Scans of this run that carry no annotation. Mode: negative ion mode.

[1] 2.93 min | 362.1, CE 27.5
Mass	relative abundance
198.1	50
199.0	77
200.0	234
270.0	140
271.1	470
272.1	1000
302.1	62
313.1	304
314.0	549
344.0	52

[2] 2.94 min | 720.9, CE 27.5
Mass	relative abundance
270.0	238
312.0	107
360.1	1000

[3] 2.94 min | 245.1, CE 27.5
Mass	relative abundance
201.0	1000

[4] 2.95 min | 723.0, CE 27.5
Mass	relative abundance
269.9	230
271.0	89
312.1	106
360.1	1000
361.1	473
362.0	103

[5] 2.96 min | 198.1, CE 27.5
Mass	relative abundance
180.9	1000
181.9	73

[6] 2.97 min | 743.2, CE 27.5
Mass	relative abundance
270.0	60
292.0	80
360.0	80
491.1	94
563.2	158
581.1	599
582.0	62
653.0	1000
654.1	104

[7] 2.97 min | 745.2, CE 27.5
Mass	relative abundance
384.0	63
486.1	71
546.2	60
565.1	114
581.3	67
582.2	212
583.1	429
653.1	62
654.1	491
655.1	1000

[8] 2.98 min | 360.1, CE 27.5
Mass	relative abundance
198.1	208
270.0	1000
300.1	55
312.0	397
324.1	65
341.9	70

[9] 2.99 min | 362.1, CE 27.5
Mass	relative abundance
198.0	56
199.0	74
200.1	234
270.1	197
271.1	493
272.0	1000
313.1	233
314.1	405
326.1	71
344.0	80

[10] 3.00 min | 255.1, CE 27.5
Mass	relative abundance
211.2	42
212.1	240
240.0	1000
241.2	124
255.1	100

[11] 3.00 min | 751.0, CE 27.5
Mass	relative abundance
255.2	362
375.1	1000

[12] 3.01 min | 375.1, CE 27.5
Mass	relative abundance
255.0	1000

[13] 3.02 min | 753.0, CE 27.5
Mass	relative abundance
241.1	62
255.1	373
256.1	204
375.2	1000
376.1	951

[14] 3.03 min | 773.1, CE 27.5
Mass	relative abundance
397.3	212
457.2	52
533.3	161
535.3	57
653.1	1000

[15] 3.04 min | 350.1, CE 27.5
Mass	relative abundance
306.0	1000

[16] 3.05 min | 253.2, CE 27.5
Mass	relative abundance
73.9	110
112.9	51
131.0	1000
132.0	46
178.1	174
208.6	108
209.2	345
210.1	62
234.0	50
235.0	56

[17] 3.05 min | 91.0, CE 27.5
Mass	relative abundance
58.9	45
61.0	6
71.0	65
88.9	31
91.0	1000

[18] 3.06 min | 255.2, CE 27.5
Mass	relative abundance
192.1	107
210.5	128
211.2	180
212.1	1000
236.0	203
237.1	245
238.0	113
240.1	760
240.9	114
255.3	191

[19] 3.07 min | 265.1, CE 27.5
Mass	relative abundance
194.0	1000
195.0	95
206.0	127

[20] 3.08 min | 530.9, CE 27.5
Mass	relative abundance
265.2	1000

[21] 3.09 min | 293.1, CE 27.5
Mass	relative abundance
249.1	1000
250.1	97

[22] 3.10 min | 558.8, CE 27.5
Mass	relative abundance
293.0	1000

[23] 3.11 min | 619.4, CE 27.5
Mass	relative abundance
208.1	153
211.0	176
226.2	301
409.2	198
448.3	204
505.2	213
575.4	1000
576.5	330
600.1	119
601.2	144

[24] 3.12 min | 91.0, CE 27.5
Mass	relative abundance
59.0	60
71.0	67
89.0	31
90.9	1000

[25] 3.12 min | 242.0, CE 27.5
Mass	relative abundance
225.0	1000

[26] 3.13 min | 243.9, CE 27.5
Mass	relative abundance
226.1	87
227.1	1000

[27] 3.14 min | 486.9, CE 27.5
Mass	relative abundance
225.0	49
227.1	41
242.0	1000
243.1	143
243.9	582

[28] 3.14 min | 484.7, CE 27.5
Mass	relative abundance
225.0	47
242.0	1000

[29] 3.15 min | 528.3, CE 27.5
Mass	relative abundance
300.2	103
334.2	309
335.1	49
366.2	1000
367.2	147
508.9	53

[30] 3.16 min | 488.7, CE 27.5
Mass	relative abundance
227.0	52
242.0	214
243.0	289
244.0	1000
245.1	222
368.2	55
408.2	776
409.2	196

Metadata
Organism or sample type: Rattus norvegicus
Mass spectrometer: Thermo Q Exactive Orbitrap
Method: negative mode, reversed phase C18-PFP
Material: brain tissue
Sample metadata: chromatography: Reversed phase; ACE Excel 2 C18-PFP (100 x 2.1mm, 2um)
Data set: Cocaine administration and withdrawal
Accession: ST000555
